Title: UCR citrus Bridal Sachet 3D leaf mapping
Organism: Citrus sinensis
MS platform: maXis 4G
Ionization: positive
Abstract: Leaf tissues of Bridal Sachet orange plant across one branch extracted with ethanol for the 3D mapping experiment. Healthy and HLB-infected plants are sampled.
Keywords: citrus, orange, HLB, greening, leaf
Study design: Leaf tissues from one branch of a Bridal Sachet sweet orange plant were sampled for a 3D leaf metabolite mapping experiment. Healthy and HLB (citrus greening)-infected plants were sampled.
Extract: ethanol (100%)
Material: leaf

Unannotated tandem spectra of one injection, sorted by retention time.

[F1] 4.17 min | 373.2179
- mz[191.0310]=9
- mz[215.1481]=8
- mz[217.0216]=6
- mz[268.0122]=9
- mz[284.1330]=15
- mz[297.1103]=16
- mz[303.1512]=7
- mz[306.1128]=14
- mz[309.1092]=7
- mz[318.8897]=8
- mz[353.1399]=6
- mz[362.1876]=7
- mz[367.6726]=6
- mz[373.2189]=100

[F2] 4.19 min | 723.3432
- mz[125.0936]=21
- mz[203.1388]=20
- mz[233.1498]=20
- mz[272.1139]=16
- mz[277.0956]=19
- mz[349.2355]=23
- mz[357.1224]=25
- mz[371.2661]=17
- mz[381.2266]=100
- mz[382.2269]=43
- mz[383.2394]=16
- mz[399.2378]=18
- mz[659.2671]=17
- mz[670.8129]=18

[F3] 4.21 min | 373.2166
- mz[95.0829]=5
- mz[121.0679]=6
- mz[150.0262]=5
- mz[189.0002]=5
- mz[189.0410]=5
- mz[191.0133]=5
- mz[192.0776]=5
- mz[211.0459]=5
- mz[220.1008]=5
- mz[267.0875]=5
- mz[294.0494]=5
- mz[325.1258]=10
- mz[365.1519]=7
- mz[373.2182]=100

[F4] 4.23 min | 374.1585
- mz[156.0337]=13
- mz[180.0690]=14
- mz[196.0298]=9
- mz[203.0191]=10
- mz[211.0576]=32
- mz[237.0796]=8
- mz[244.0906]=21
- mz[252.0977]=17
- mz[293.1345]=13
- mz[294.1254]=11
- mz[321.0081]=9
- mz[325.1219]=100
- mz[333.1217]=23
- mz[374.1552]=45

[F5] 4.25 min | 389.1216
- mz[98.0916]=11
- mz[105.0678]=10
- mz[178.0036]=11
- mz[215.0974]=17
- mz[225.0446]=11
- mz[231.0485]=14
- mz[269.8938]=14
- mz[298.1350]=11
- mz[299.0968]=13
- mz[359.0756]=14
- mz[374.0995]=19
- mz[386.7282]=10
- mz[387.1878]=11
- mz[389.1238]=100

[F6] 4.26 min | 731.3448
- mz[109.0982]=10
- mz[131.0503]=6
- mz[159.0531]=7
- mz[175.0389]=15
- mz[191.0636]=7
- mz[206.0515]=12
- mz[207.0681]=13
- mz[221.0781]=18
- mz[248.0700]=7
- mz[249.0629]=7
- mz[421.1260]=9
- mz[727.4179]=8
- mz[729.3177]=7
- mz[731.3442]=100

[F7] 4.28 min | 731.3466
- mz[207.0672]=4
- mz[221.0831]=4
- mz[255.1637]=4
- mz[270.1757]=4
- mz[351.2431]=4
- mz[374.1584]=5
- mz[421.1219]=5
- mz[569.2944]=10
- mz[570.2971]=5
- mz[728.3328]=7
- mz[728.8506]=4
- mz[729.3370]=4
- mz[729.3766]=4
- mz[731.3470]=100

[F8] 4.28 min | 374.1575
- mz[163.0702]=23
- mz[177.0034]=17
- mz[191.0697]=14
- mz[214.0644]=13
- mz[231.0856]=13
- mz[244.0930]=36
- mz[252.0900]=17
- mz[269.1034]=17
- mz[293.1277]=18
- mz[318.1111]=30
- mz[325.1196]=100
- mz[329.1448]=16
- mz[333.1231]=59
- mz[374.1569]=93

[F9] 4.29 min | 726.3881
- mz[135.1131]=15
- mz[159.0297]=12
- mz[221.0777]=19
- mz[255.1516]=24
- mz[269.1711]=100
- mz[270.1780]=20
- mz[275.2021]=13
- mz[347.0840]=12
- mz[349.2357]=50
- mz[350.2335]=13
- mz[367.2430]=18
- mz[496.6864]=12
- mz[529.2916]=17
- mz[723.3352]=14

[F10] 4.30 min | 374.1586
- mz[91.0397]=13
- mz[156.0355]=13
- mz[244.0895]=21
- mz[252.0928]=16
- mz[293.1314]=17
- mz[306.1111]=8
- mz[309.1809]=8
- mz[318.1142]=31
- mz[325.1205]=100
- mz[326.1266]=23
- mz[333.1204]=38
- mz[365.1555]=12
- mz[372.2144]=13
- mz[374.1566]=60

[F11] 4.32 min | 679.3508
- mz[91.0213]=10
- mz[135.1188]=13
- mz[177.0526]=15
- mz[277.2095]=11
- mz[313.1139]=10
- mz[345.9912]=10
- mz[413.2909]=17
- mz[431.3139]=13
- mz[453.2131]=12
- mz[521.3056]=10
- mz[575.3351]=11
- mz[593.3501]=22
- mz[635.3633]=48
- mz[679.3573]=100

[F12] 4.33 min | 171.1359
- mz[93.0686]=4
- mz[95.0861]=5
- mz[96.0888]=7
- mz[102.9703]=6
- mz[115.0732]=8
- mz[125.0982]=11
- mz[148.0178]=14
- mz[149.0650]=8
- mz[153.1271]=6
- mz[155.1421]=10
- mz[171.1386]=100

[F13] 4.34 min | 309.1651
- mz[84.0439]=10
- mz[139.0113]=8
- mz[147.1168]=12
- mz[148.1084]=7
- mz[177.0993]=10
- mz[209.0456]=8
- mz[220.9909]=9
- mz[231.1095]=7
- mz[258.8616]=7
- mz[271.0545]=10
- mz[293.2225]=12
- mz[307.1346]=10
- mz[307.2453]=8
- mz[309.1680]=100

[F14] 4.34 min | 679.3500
- mz[177.0592]=17
- mz[181.0006]=15
- mz[210.1146]=17
- mz[215.1847]=20
- mz[241.1768]=16
- mz[272.0514]=15
- mz[361.0728]=15
- mz[413.2780]=22
- mz[534.6697]=20
- mz[593.3344]=19
- mz[593.3676]=20
- mz[635.3478]=34
- mz[636.3609]=32
- mz[679.3511]=100

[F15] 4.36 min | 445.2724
- mz[117.0913]=6
- mz[177.1078]=4
- mz[215.1270]=4
- mz[233.0748]=4
- mz[316.0774]=4
- mz[346.0440]=3
- mz[362.0259]=4
- mz[364.0561]=6
- mz[373.2365]=4
- mz[376.1360]=3
- mz[397.6861]=6
- mz[429.1776]=4
- mz[443.2617]=19
- mz[445.2728]=100

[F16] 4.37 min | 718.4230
- mz[133.0821]=15
- mz[151.0681]=12
- mz[221.0715]=12
- mz[281.1093]=13
- mz[302.1357]=13
- mz[435.3309]=86
- mz[436.3343]=31
- mz[453.3380]=100
- mz[454.3419]=25
- mz[637.3762]=20
- mz[679.3929]=28
- mz[680.3915]=15
- mz[708.2827]=16
- mz[718.4206]=89

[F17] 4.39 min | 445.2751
- mz[121.0562]=3
- mz[135.0739]=4
- mz[175.0804]=3
- mz[193.1272]=3
- mz[204.0555]=3
- mz[313.1474]=6
- mz[319.2215]=3
- mz[389.1223]=3
- mz[398.1510]=3
- mz[427.3098]=3
- mz[431.2718]=3
- mz[443.2525]=3
- mz[443.2873]=6
- mz[445.2747]=100

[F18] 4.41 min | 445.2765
- mz[133.0978]=4
- mz[147.0894]=5
- mz[220.1441]=3
- mz[246.0019]=4
- mz[268.9687]=3
- mz[330.1556]=5
- mz[383.0892]=4
- mz[389.1323]=3
- mz[410.9418]=3
- mz[419.2111]=3
- mz[427.3189]=5
- mz[442.6954]=5
- mz[443.2591]=4
- mz[445.2761]=100

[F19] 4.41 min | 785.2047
- mz[137.0573]=12
- mz[236.9909]=8
- mz[342.1519]=12
- mz[381.0475]=10
- mz[396.0824]=15
- mz[397.0877]=21
- mz[411.1027]=100
- mz[412.1078]=14
- mz[440.3117]=12
- mz[455.1141]=8
- mz[781.4006]=11
- mz[782.2169]=8
- mz[783.2308]=8
- mz[783.4217]=8

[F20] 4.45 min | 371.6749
- mz[120.0776]=5
- mz[199.1290]=5
- mz[213.0899]=4
- mz[299.1362]=5
- mz[326.6534]=4
- mz[343.0756]=7
- mz[349.6596]=5
- mz[349.6686]=5
- mz[350.1584]=4
- mz[360.0826]=5
- mz[362.6657]=8
- mz[363.1754]=5
- mz[369.2214]=3
- mz[371.6735]=100

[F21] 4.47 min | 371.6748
- mz[181.0099]=9
- mz[276.1310]=5
- mz[279.1316]=6
- mz[300.0594]=5
- mz[315.0831]=8
- mz[328.0507]=7
- mz[335.6660]=7
- mz[340.6549]=6
- mz[343.0793]=97
- mz[344.0821]=19
- mz[349.6568]=13
- mz[358.1037]=9
- mz[360.0858]=5
- mz[371.6752]=100

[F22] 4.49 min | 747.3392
- mz[119.0839]=16
- mz[343.0789]=25
- mz[347.0964]=11
- mz[363.0840]=9
- mz[373.1244]=100
- mz[374.1280]=15
- mz[375.1514]=10
- mz[421.1278]=10
- mz[493.1504]=10
- mz[619.2551]=10
- mz[661.2675]=16
- mz[662.2787]=10
- mz[745.3101]=9
- mz[747.3445]=73

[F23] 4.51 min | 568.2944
- mz[85.0286]=7
- mz[99.0437]=100
- mz[126.1364]=7
- mz[187.1550]=6
- mz[222.0234]=5
- mz[285.2165]=6
- mz[297.1075]=5
- mz[319.1542]=5
- mz[347.1661]=19
- mz[368.2534]=7
- mz[439.0838]=5
- mz[478.2144]=6
- mz[479.8584]=5
- mz[568.2911]=46

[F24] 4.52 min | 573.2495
- mz[116.0589]=4
- mz[149.0070]=4
- mz[207.0716]=4
- mz[216.0513]=3
- mz[218.1067]=4
- mz[232.0702]=4
- mz[278.2271]=4
- mz[303.1067]=3
- mz[353.1150]=5
- mz[407.0891]=4
- mz[570.2965]=12
- mz[571.2311]=3
- mz[571.3077]=6
- mz[573.2507]=100

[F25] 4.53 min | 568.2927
- mz[95.0959]=14
- mz[99.0434]=100
- mz[143.1010]=14
- mz[160.1177]=17
- mz[166.1317]=16
- mz[237.0255]=17
- mz[245.1512]=18
- mz[303.2128]=16
- mz[347.1646]=20
- mz[395.1081]=28
- mz[455.6618]=14
- mz[526.5278]=18
- mz[550.2599]=20
- mz[565.0565]=15

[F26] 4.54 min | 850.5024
- mz[89.0589]=18
- mz[133.0850]=26
- mz[177.1129]=10
- mz[221.1359]=10
- mz[245.9408]=9
- mz[567.4092]=37
- mz[568.4163]=10
- mz[585.4319]=31
- mz[769.4570]=8
- mz[807.9799]=12
- mz[811.4739]=17
- mz[812.4446]=10
- mz[847.3901]=11
- mz[850.4982]=100

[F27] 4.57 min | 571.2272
- mz[109.0276]=2
- mz[117.0674]=10
- mz[131.0849]=3
- mz[147.0531]=3
- mz[147.1144]=2
- mz[159.1151]=30
- mz[160.1216]=5
- mz[177.1267]=8
- mz[251.1142]=2
- mz[305.1563]=3
- mz[323.1728]=24
- mz[324.1786]=8
- mz[569.2867]=4
- mz[571.2267]=100

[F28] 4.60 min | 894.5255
- mz[133.0900]=18
- mz[145.0490]=26
- mz[221.1390]=23
- mz[289.0905]=26
- mz[345.0624]=41
- mz[346.0682]=48
- mz[443.1287]=91
- mz[444.1513]=17
- mz[567.4132]=16
- mz[611.4489]=24
- mz[629.4422]=29
- mz[813.4969]=29
- mz[855.4857]=41
- mz[894.5262]=100

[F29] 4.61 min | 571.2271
- mz[105.0677]=3
- mz[117.0669]=5
- mz[127.0375]=3
- mz[131.0787]=3
- mz[147.0552]=8
- mz[159.1141]=18
- mz[160.1191]=4
- mz[231.0493]=3
- mz[323.1728]=16
- mz[324.1778]=6
- mz[371.1389]=3
- mz[528.2261]=3
- mz[569.2894]=100
- mz[571.2286]=99

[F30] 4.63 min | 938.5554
- mz[89.0574]=16
- mz[97.1028]=5
- mz[133.0824]=16
- mz[177.0496]=4
- mz[177.1107]=9
- mz[489.1847]=4
- mz[655.4583]=22
- mz[673.4780]=26
- mz[674.4671]=5
- mz[857.5186]=4
- mz[899.5220]=13
- mz[900.5317]=8
- mz[936.3087]=5
- mz[938.5543]=100

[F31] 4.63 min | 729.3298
- mz[121.1036]=6
- mz[143.1028]=5
- mz[245.1417]=6
- mz[291.1878]=6
- mz[296.1118]=6
- mz[327.1255]=6
- mz[391.1862]=6
- mz[441.3206]=5
- mz[477.3113]=6
- mz[521.9763]=7
- mz[567.2764]=9
- mz[568.2441]=7
- mz[726.3178]=7
- mz[729.3320]=100

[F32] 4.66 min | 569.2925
- mz[95.0816]=2
- mz[259.0758]=4
- mz[269.1725]=3
- mz[300.1032]=2
- mz[308.1541]=2
- mz[457.1721]=2
- mz[463.2448]=3
- mz[471.2236]=5
- mz[471.2976]=2
- mz[480.2609]=3
- mz[491.5246]=2
- mz[546.2529]=3
- mz[567.2824]=5
- mz[569.2913]=100

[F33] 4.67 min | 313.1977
- mz[131.0477]=9
- mz[136.0510]=5
- mz[161.0548]=4
- mz[171.1143]=8
- mz[182.1181]=4
- mz[183.1010]=8
- mz[215.0152]=5
- mz[219.8756]=5
- mz[223.0264]=9
- mz[255.0607]=5
- mz[266.0954]=7
- mz[311.0537]=5
- mz[311.1822]=11
- mz[313.1975]=100

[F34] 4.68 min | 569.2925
- mz[127.0496]=4
- mz[215.0664]=4
- mz[267.1242]=4
- mz[267.1474]=5
- mz[303.2345]=4
- mz[305.2558]=5
- mz[323.1698]=5
- mz[325.8857]=4
- mz[415.2585]=4
- mz[433.1084]=4
- mz[463.2667]=4
- mz[567.2213]=4
- mz[567.2697]=12
- mz[569.2933]=100

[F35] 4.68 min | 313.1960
- mz[131.0485]=6
- mz[132.0534]=5
- mz[149.0063]=5
- mz[165.0903]=4
- mz[167.1089]=7
- mz[177.0574]=5
- mz[182.0990]=5
- mz[183.0946]=6
- mz[227.0366]=4
- mz[238.0853]=5
- mz[242.1215]=6
- mz[262.9897]=6
- mz[293.2302]=5
- mz[313.1963]=100

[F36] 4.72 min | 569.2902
- mz[133.1044]=6
- mz[205.0887]=7
- mz[229.0699]=6
- mz[293.1328]=6
- mz[339.1503]=6
- mz[346.1012]=6
- mz[425.1155]=6
- mz[445.0685]=6
- mz[478.0912]=7
- mz[479.2575]=7
- mz[526.5128]=6
- mz[538.7617]=6
- mz[567.3066]=11
- mz[569.2932]=100

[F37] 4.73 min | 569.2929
- mz[97.0300]=16
- mz[117.1002]=11
- mz[172.0549]=10
- mz[204.0342]=10
- mz[209.0693]=12
- mz[211.0022]=13
- mz[323.2179]=11
- mz[355.0838]=10
- mz[445.5400]=10
- mz[471.2189]=10
- mz[472.1607]=10
- mz[473.1927]=11
- mz[567.2720]=28
- mz[569.2893]=100

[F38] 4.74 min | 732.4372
- mz[85.0276]=14
- mz[89.0631]=16
- mz[128.0408]=10
- mz[133.0805]=19
- mz[255.2260]=11
- mz[283.1667]=14
- mz[449.3534]=23
- mz[467.3569]=48
- mz[471.3371]=10
- mz[582.7255]=13
- mz[693.4188]=26
- mz[729.3298]=100
- mz[730.3485]=33
- mz[732.4402]=34

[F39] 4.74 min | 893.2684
- mz[115.0439]=18
- mz[127.0354]=22
- mz[145.0463]=24
- mz[177.0523]=15
- mz[289.1002]=19
- mz[330.0160]=21
- mz[345.0598]=44
- mz[346.0643]=35
- mz[347.0679]=48
- mz[443.1327]=100
- mz[444.1437]=31
- mz[742.7184]=15
- mz[811.9443]=17
- mz[890.4729]=16

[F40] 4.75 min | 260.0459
- mz[186.0257]=23
- mz[195.0289]=15
- mz[196.0376]=8
- mz[207.0293]=6
- mz[208.0304]=11
- mz[209.0130]=19
- mz[223.0621]=44
- mz[224.0641]=100
- mz[225.0401]=91
- mz[226.0408]=97
- mz[227.0391]=26
- mz[242.9996]=7
- mz[244.0012]=6
- mz[260.0479]=50

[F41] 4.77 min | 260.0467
- mz[158.0244]=10
- mz[167.0254]=26
- mz[186.0293]=35
- mz[195.0295]=38
- mz[197.0175]=11
- mz[210.0074]=14
- mz[223.0611]=44
- mz[224.0627]=95
- mz[225.0560]=67
- mz[226.0412]=100
- mz[227.0421]=90
- mz[243.0079]=11
- mz[252.0233]=16
- mz[260.0457]=27

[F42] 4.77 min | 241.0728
- mz[169.0344]=6
- mz[190.9658]=7
- mz[206.0300]=9
- mz[207.0286]=8
- mz[208.0244]=8
- mz[209.0205]=10
- mz[222.9512]=6
- mz[223.0630]=47
- mz[224.0630]=26
- mz[225.0413]=100
- mz[226.0402]=31
- mz[227.0204]=14
- mz[229.0123]=8
- mz[230.0657]=7

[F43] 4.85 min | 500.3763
- mz[117.0900]=63
- mz[135.0980]=17
- mz[170.9807]=21
- mz[175.1332]=86
- mz[182.0013]=25
- mz[233.1703]=29
- mz[234.1755]=17
- mz[389.0851]=19
- mz[402.0300]=19
- mz[447.1010]=20
- mz[475.0769]=31
- mz[483.3367]=74
- mz[484.3279]=23
- mz[500.3803]=100

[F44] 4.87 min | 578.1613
- mz[229.1382]=7
- mz[315.0871]=7
- mz[349.2374]=8
- mz[371.0582]=35
- mz[372.0578]=14
- mz[373.1284]=9
- mz[377.0839]=8
- mz[379.0708]=7
- mz[380.0672]=8
- mz[386.0834]=33
- mz[387.0857]=7
- mz[394.0976]=9
- mz[401.0978]=7
- mz[578.1601]=100

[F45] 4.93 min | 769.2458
- mz[207.1149]=2
- mz[284.0706]=3
- mz[303.2311]=2
- mz[365.0685]=3
- mz[366.0654]=2
- mz[380.0880]=5
- mz[395.1081]=100
- mz[396.1124]=16
- mz[397.1211]=23
- mz[398.1338]=5
- mz[415.1382]=2
- mz[506.7086]=2
- mz[591.2853]=2
- mz[644.8217]=2

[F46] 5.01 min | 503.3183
- mz[213.0838]=7
- mz[249.0765]=7
- mz[314.0691]=6
- mz[323.1128]=7
- mz[329.0611]=7
- mz[365.0328]=5
- mz[429.9456]=6
- mz[441.7234]=5
- mz[453.0858]=8
- mz[459.4103]=5
- mz[485.2516]=5
- mz[491.7180]=8
- mz[501.2999]=15
- mz[503.3169]=100

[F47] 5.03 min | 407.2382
- mz[99.0796]=7
- mz[165.0552]=9
- mz[196.1341]=7
- mz[229.1519]=7
- mz[299.0085]=9
- mz[299.1150]=8
- mz[315.0436]=9
- mz[363.1618]=8
- mz[367.0732]=11
- mz[375.0492]=10
- mz[383.0467]=8
- mz[405.1161]=15
- mz[405.2265]=10
- mz[407.2341]=100

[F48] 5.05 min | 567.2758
- mz[157.1009]=21
- mz[242.9219]=18
- mz[255.1612]=12
- mz[269.2270]=14
- mz[273.0401]=15
- mz[287.2428]=13
- mz[301.1263]=16
- mz[401.2499]=16
- mz[402.0816]=12
- mz[416.1078]=11
- mz[427.1810]=14
- mz[431.8033]=15
- mz[515.2107]=13
- mz[567.2780]=100

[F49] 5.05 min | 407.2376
- mz[119.0842]=7
- mz[126.0893]=6
- mz[169.1085]=6
- mz[202.0942]=5
- mz[222.1077]=5
- mz[225.0784]=12
- mz[226.0774]=10
- mz[299.1110]=11
- mz[317.0433]=5
- mz[319.1079]=9
- mz[322.1718]=6
- mz[325.9450]=7
- mz[383.2172]=8
- mz[407.2393]=100

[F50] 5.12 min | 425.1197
- mz[102.0668]=7
- mz[197.1303]=5
- mz[269.1229]=3
- mz[296.1098]=5
- mz[312.1505]=8
- mz[324.0709]=4
- mz[326.0716]=6
- mz[362.8084]=12
- mz[381.1084]=5
- mz[409.0772]=5
- mz[409.3136]=6
- mz[410.0906]=9
- mz[423.1960]=7
- mz[425.1219]=100

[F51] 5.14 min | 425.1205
- mz[153.0181]=12
- mz[194.1641]=10
- mz[250.9441]=12
- mz[263.0440]=15
- mz[263.1714]=11
- mz[281.0500]=16
- mz[294.9912]=12
- mz[299.0641]=12
- mz[331.9526]=13
- mz[348.9715]=10
- mz[354.0987]=10
- mz[365.1679]=9
- mz[370.9260]=10
- mz[425.1234]=100

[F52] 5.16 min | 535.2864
- mz[107.0707]=11
- mz[131.9732]=10
- mz[202.0523]=10
- mz[228.1019]=10
- mz[244.1571]=11
- mz[249.0595]=12
- mz[286.1598]=10
- mz[341.1554]=12
- mz[375.9773]=12
- mz[394.9512]=11
- mz[404.7561]=13
- mz[477.6722]=16
- mz[528.2606]=14
- mz[535.2914]=100

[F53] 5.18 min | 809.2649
- mz[84.0800]=9
- mz[187.0372]=10
- mz[211.0585]=24
- mz[281.1655]=9
- mz[329.0989]=10
- mz[340.0930]=12
- mz[341.0941]=9
- mz[343.0767]=9
- mz[373.1266]=100
- mz[374.1302]=27
- mz[397.3978]=9
- mz[403.1318]=15
- mz[407.2349]=23
- mz[543.2080]=9

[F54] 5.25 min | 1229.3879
- mz[395.0725]=16
- mz[396.0769]=3
- mz[410.0958]=6
- mz[411.0980]=1
- mz[425.1199]=100
- mz[426.1235]=21
- mz[427.1266]=5
- mz[623.1777]=2
- mz[623.6777]=1
- mz[827.2529]=27
- mz[828.2556]=12
- mz[829.2601]=3

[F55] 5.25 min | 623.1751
- mz[329.0399]=11
- mz[350.0415]=8
- mz[379.0601]=8
- mz[386.0543]=10
- mz[387.1022]=7
- mz[391.0782]=7
- mz[400.0844]=7
- mz[401.0695]=76
- mz[402.0814]=9
- mz[407.0845]=9
- mz[409.0804]=22
- mz[416.0944]=19
- mz[425.1247]=9
- mz[623.1765]=100

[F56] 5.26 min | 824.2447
- mz[395.0721]=17
- mz[396.0772]=4
- mz[401.0700]=3
- mz[410.0963]=6
- mz[411.0993]=1
- mz[416.0955]=2
- mz[425.1193]=100
- mz[426.1237]=17
- mz[427.1255]=2
- mz[443.1333]=1
- mz[623.1781]=7
- mz[623.6780]=5
- mz[624.1765]=2

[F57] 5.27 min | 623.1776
- mz[233.0419]=5
- mz[314.0127]=4
- mz[329.0391]=6
- mz[357.0558]=7
- mz[386.0668]=5
- mz[387.1161]=5
- mz[401.0719]=64
- mz[402.0696]=10
- mz[409.0869]=11
- mz[410.0805]=8
- mz[416.0942]=16
- mz[417.1173]=7
- mz[593.6165]=5
- mz[623.1779]=100

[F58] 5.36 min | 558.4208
- mz[117.0906]=91
- mz[175.1238]=45
- mz[176.1262]=15
- mz[233.1671]=17
- mz[270.1765]=16
- mz[273.1207]=20
- mz[291.2120]=19
- mz[386.6891]=15
- mz[388.1216]=15
- mz[541.3145]=19
- mz[541.3873]=71
- mz[542.3993]=33
- mz[555.1479]=17
- mz[558.4240]=100

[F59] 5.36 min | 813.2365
- mz[347.1477]=4
- mz[365.0992]=8
- mz[366.1069]=5
- mz[395.0757]=23
- mz[396.0762]=5
- mz[408.2476]=6
- mz[410.0949]=12
- mz[411.0969]=13
- mz[425.1201]=100
- mz[426.1242]=21
- mz[427.1313]=5
- mz[466.1359]=5
- mz[788.1954]=5
- mz[811.4104]=7

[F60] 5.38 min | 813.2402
- mz[162.0294]=6
- mz[380.0520]=7
- mz[395.0739]=17
- mz[396.0729]=6
- mz[407.2413]=11
- mz[408.2366]=6
- mz[410.0962]=13
- mz[411.1006]=16
- mz[425.1198]=100
- mz[426.1202]=24
- mz[428.1362]=6
- mz[466.1447]=6
- mz[809.4089]=10
- mz[809.4353]=9

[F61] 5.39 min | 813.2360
- mz[395.0667]=19
- mz[407.2375]=83
- mz[408.2141]=8
- mz[408.2508]=13
- mz[409.2440]=9
- mz[420.1679]=7
- mz[425.1198]=100
- mz[426.1217]=42
- mz[474.9816]=7
- mz[609.3016]=8
- mz[649.4686]=7
- mz[668.2872]=7
- mz[795.4103]=7
- mz[810.4297]=7

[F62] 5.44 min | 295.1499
- mz[142.0299]=14
- mz[153.0515]=12
- mz[155.0632]=10
- mz[165.0550]=11
- mz[171.1000]=15
- mz[187.1061]=13
- mz[191.1073]=12
- mz[194.1232]=12
- mz[200.1246]=11
- mz[224.0674]=13
- mz[233.1755]=12
- mz[249.1469]=33
- mz[293.1948]=16
- mz[295.1500]=100

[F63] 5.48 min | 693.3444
- mz[200.1297]=4
- mz[253.1861]=6
- mz[260.1210]=4
- mz[344.0831]=5
- mz[373.1220]=15
- mz[389.1898]=4
- mz[425.1165]=7
- mz[466.2206]=8
- mz[469.2024]=17
- mz[470.2083]=5
- mz[602.8803]=4
- mz[654.9638]=5
- mz[691.3169]=6
- mz[693.3423]=100

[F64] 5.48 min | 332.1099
- mz[149.0476]=36
- mz[165.0918]=36
- mz[228.0623]=33
- mz[241.0747]=25
- mz[256.0604]=55
- mz[284.1275]=38
- mz[286.9236]=41
- mz[288.0439]=28
- mz[288.1021]=100
- mz[293.8496]=26
- mz[301.0350]=38
- mz[301.0914]=26
- mz[302.0591]=58
- mz[320.9400]=30

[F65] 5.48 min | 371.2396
- mz[197.1220]=8
- mz[235.2032]=9
- mz[285.0219]=7
- mz[289.0837]=6
- mz[297.1522]=6
- mz[300.0721]=7
- mz[315.0867]=8
- mz[324.3807]=8
- mz[329.0940]=6
- mz[343.0786]=11
- mz[357.0934]=8
- mz[360.0905]=6
- mz[369.2223]=9
- mz[371.2392]=100

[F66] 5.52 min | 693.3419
- mz[283.1748]=8
- mz[306.1756]=10
- mz[308.1049]=7
- mz[319.9204]=8
- mz[327.2775]=7
- mz[351.2796]=9
- mz[353.0746]=9
- mz[369.1026]=7
- mz[450.0897]=9
- mz[455.1249]=28
- mz[456.1392]=14
- mz[458.1393]=7
- mz[477.1057]=9
- mz[693.3444]=100

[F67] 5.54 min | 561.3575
- mz[133.0822]=4
- mz[156.1012]=4
- mz[159.1034]=4
- mz[161.0884]=3
- mz[178.1097]=3
- mz[194.0593]=3
- mz[205.0666]=4
- mz[232.1272]=4
- mz[258.0172]=3
- mz[445.0712]=3
- mz[468.6929]=4
- mz[513.0378]=4
- mz[517.1700]=4
- mz[561.3563]=100

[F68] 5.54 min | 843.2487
- mz[227.9753]=8
- mz[232.9331]=10
- mz[317.9476]=7
- mz[407.2444]=24
- mz[409.2480]=13
- mz[411.1031]=8
- mz[413.2319]=11
- mz[424.8602]=8
- mz[425.0840]=16
- mz[440.1096]=13
- mz[455.1333]=100
- mz[456.1329]=47
- mz[730.2349]=7
- mz[833.3603]=7

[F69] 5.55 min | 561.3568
- mz[123.0737]=7
- mz[149.1477]=6
- mz[152.0011]=5
- mz[194.1219]=5
- mz[213.0119]=5
- mz[221.0819]=6
- mz[257.0692]=7
- mz[301.0256]=5
- mz[352.2508]=5
- mz[384.8741]=6
- mz[498.7110]=6
- mz[505.0630]=5
- mz[559.3361]=10
- mz[561.3562]=100

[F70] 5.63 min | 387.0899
- mz[299.0933]=40
- mz[313.0732]=60
- mz[326.0542]=30
- mz[327.0750]=59
- mz[330.0792]=38
- mz[331.0896]=98
- mz[332.0719]=34
- mz[356.0899]=100
- mz[359.0765]=34
- mz[363.1240]=33
- mz[371.0412]=36
- mz[374.0971]=70
- mz[385.3080]=32
- mz[387.0895]=75

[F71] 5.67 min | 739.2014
- mz[273.1838]=3
- mz[323.1458]=100
- mz[324.1470]=15
- mz[325.1720]=3
- mz[325.1997]=11
- mz[347.1488]=2
- mz[352.1133]=3
- mz[379.2521]=2
- mz[380.2464]=5
- mz[381.0948]=6
- mz[386.0910]=2
- mz[441.1072]=2
- mz[541.3743]=2
- mz[684.0612]=3

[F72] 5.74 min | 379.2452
- mz[128.9520]=9
- mz[271.1447]=9
- mz[286.9796]=9
- mz[287.1285]=8
- mz[295.1610]=11
- mz[296.1633]=7
- mz[310.9168]=8
- mz[318.1443]=8
- mz[350.1576]=7
- mz[358.9144]=7
- mz[360.1552]=7
- mz[377.1251]=8
- mz[377.6584]=10
- mz[379.2431]=100

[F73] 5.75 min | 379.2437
- mz[276.2340]=11
- mz[286.9681]=6
- mz[313.1418]=12
- mz[318.1969]=7
- mz[321.1743]=6
- mz[323.1217]=6
- mz[331.2209]=8
- mz[333.0864]=14
- mz[340.9728]=5
- mz[361.2902]=6
- mz[362.2457]=12
- mz[377.1620]=6
- mz[377.2903]=7
- mz[379.2410]=100

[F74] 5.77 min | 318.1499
- mz[107.0836]=13
- mz[135.0776]=48
- mz[136.0825]=16
- mz[163.0748]=70
- mz[164.0771]=13
- mz[167.1018]=16
- mz[181.1222]=40
- mz[182.1256]=12
- mz[191.1061]=12
- mz[209.1143]=20
- mz[241.1417]=57
- mz[242.1469]=14
- mz[269.1382]=100
- mz[270.1413]=29

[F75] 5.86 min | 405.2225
- mz[95.0851]=3
- mz[107.0839]=3
- mz[173.1277]=3
- mz[217.1990]=4
- mz[269.1762]=4
- mz[330.0740]=3
- mz[365.2044]=5
- mz[367.1650]=5
- mz[373.0793]=4
- mz[384.1555]=3
- mz[388.1029]=3
- mz[396.1911]=3
- mz[403.1393]=5
- mz[405.2214]=100

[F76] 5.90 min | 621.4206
- mz[149.0573]=4
- mz[163.0992]=5
- mz[177.0386]=4
- mz[213.0774]=5
- mz[247.1377]=5
- mz[295.1372]=5
- mz[312.8872]=5
- mz[323.1450]=100
- mz[324.1494]=19
- mz[348.7456]=4
- mz[443.2049]=6
- mz[573.1609]=5
- mz[584.7079]=6
- mz[621.4193]=55

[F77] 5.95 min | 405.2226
- mz[117.0880]=4
- mz[155.1323]=2
- mz[219.0025]=3
- mz[265.1451]=3
- mz[332.0381]=3
- mz[347.0444]=3
- mz[347.0743]=7
- mz[357.0518]=9
- mz[373.0944]=7
- mz[375.0703]=14
- mz[391.0927]=2
- mz[403.1400]=3
- mz[403.1769]=2
- mz[405.2235]=100

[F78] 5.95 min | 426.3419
- mz[117.0878]=36
- mz[147.1155]=9
- mz[175.1318]=20
- mz[220.9328]=9
- mz[235.1936]=10
- mz[271.0222]=9
- mz[286.0463]=27
- mz[301.0703]=13
- mz[318.0005]=15
- mz[329.0629]=51
- mz[330.0705]=100
- mz[386.1445]=14
- mz[409.3086]=29
- mz[410.3522]=12

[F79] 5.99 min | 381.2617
- mz[97.1002]=12
- mz[115.0722]=10
- mz[147.0665]=13
- mz[150.0525]=13
- mz[153.0044]=11
- mz[272.0582]=10
- mz[273.1420]=14
- mz[303.0769]=15
- mz[317.0376]=14
- mz[319.8522]=10
- mz[321.2896]=12
- mz[335.1290]=10
- mz[379.2395]=22
- mz[381.2601]=100

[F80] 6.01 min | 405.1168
- mz[167.0671]=5
- mz[299.1063]=6
- mz[317.0306]=8
- mz[319.0034]=5
- mz[329.0639]=7
- mz[332.0510]=7
- mz[347.0742]=16
- mz[348.0659]=5
- mz[349.0762]=5
- mz[373.1001]=7
- mz[375.0682]=13
- mz[390.0896]=13
- mz[403.1490]=10
- mz[405.1191]=100

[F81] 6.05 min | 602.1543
- mz[149.0959]=6
- mz[195.0206]=6
- mz[199.0102]=7
- mz[277.2136]=6
- mz[327.0768]=7
- mz[359.0755]=11
- mz[387.0427]=10
- mz[389.1211]=100
- mz[390.1237]=11
- mz[398.1889]=7
- mz[451.0527]=7
- mz[451.0969]=8
- mz[464.1382]=6
- mz[481.1095]=11

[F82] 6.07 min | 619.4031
- mz[117.0960]=11
- mz[159.1203]=10
- mz[328.1763]=9
- mz[337.2346]=11
- mz[349.2205]=13
- mz[379.3867]=10
- mz[461.9651]=10
- mz[496.0412]=9
- mz[555.0566]=11
- mz[573.1542]=9
- mz[603.3960]=9
- mz[616.4460]=9
- mz[617.3875]=10
- mz[619.4011]=100

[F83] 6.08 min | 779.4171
- mz[132.0923]=7
- mz[145.0821]=7
- mz[243.0775]=9
- mz[267.1501]=8
- mz[395.2604]=7
- mz[437.1935]=7
- mz[469.2026]=16
- mz[479.3078]=10
- mz[544.3671]=8
- mz[563.3741]=9
- mz[627.4175]=8
- mz[693.9957]=14
- mz[777.3983]=9
- mz[779.4171]=100

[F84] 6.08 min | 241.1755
- mz[81.0304]=100
- mz[82.0324]=9
- mz[97.0302]=11
- mz[106.9490]=7
- mz[139.0703]=39
- mz[142.0566]=15
- mz[153.0821]=16
- mz[154.0934]=6
- mz[160.0637]=10
- mz[168.1037]=9
- mz[179.1152]=8
- mz[183.1336]=24
- mz[195.1248]=11
- mz[223.1030]=10

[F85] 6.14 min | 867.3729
- mz[128.9518]=3
- mz[129.0499]=3
- mz[143.0005]=3
- mz[399.2163]=4
- mz[412.7114]=3
- mz[419.1520]=3
- mz[437.1937]=12
- mz[438.1854]=3
- mz[453.1673]=100
- mz[454.1714]=38
- mz[455.1665]=20
- mz[541.3753]=3
- mz[550.6233]=3
- mz[691.3726]=4

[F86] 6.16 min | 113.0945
- mz[95.0844]=26
- mz[113.0940]=100

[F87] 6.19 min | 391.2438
- mz[149.0205]=4
- mz[197.0059]=10
- mz[203.0338]=6
- mz[271.0714]=5
- mz[273.0437]=4
- mz[313.0757]=8
- mz[331.0777]=6
- mz[342.0188]=4
- mz[356.0676]=8
- mz[359.0721]=43
- mz[360.0787]=10
- mz[374.0929]=12
- mz[389.1244]=64
- mz[391.2436]=100

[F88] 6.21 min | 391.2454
- mz[255.0497]=8
- mz[269.0787]=6
- mz[285.0653]=6
- mz[289.1871]=10
- mz[298.0444]=6
- mz[299.0681]=6
- mz[299.1594]=6
- mz[315.0478]=7
- mz[341.0747]=10
- mz[356.0896]=9
- mz[359.0750]=30
- mz[360.6923]=10
- mz[389.1215]=99
- mz[391.2463]=100

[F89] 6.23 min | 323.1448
- mz[82.0345]=12
- mz[141.0942]=13
- mz[177.0050]=7
- mz[228.9621]=10
- mz[233.1247]=9
- mz[281.1414]=9
- mz[287.1088]=15
- mz[305.2435]=6
- mz[306.2317]=15
- mz[320.8226]=6
- mz[323.1441]=100

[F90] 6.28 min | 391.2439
- mz[119.0484]=3
- mz[205.0763]=3
- mz[243.0745]=3
- mz[295.0542]=4
- mz[311.0285]=3
- mz[313.0684]=4
- mz[314.0713]=5
- mz[331.0836]=12
- mz[344.0627]=4
- mz[359.0615]=5
- mz[359.0779]=7
- mz[374.0985]=3
- mz[389.1223]=28
- mz[391.2425]=100

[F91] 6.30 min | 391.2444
- mz[149.0203]=17
- mz[168.0353]=7
- mz[189.0726]=7
- mz[285.0389]=7
- mz[313.0688]=7
- mz[341.0620]=12
- mz[349.1737]=8
- mz[355.2191]=9
- mz[359.0772]=25
- mz[369.4350]=12
- mz[374.1000]=9
- mz[389.0846]=11
- mz[389.1223]=100
- mz[391.2400]=61
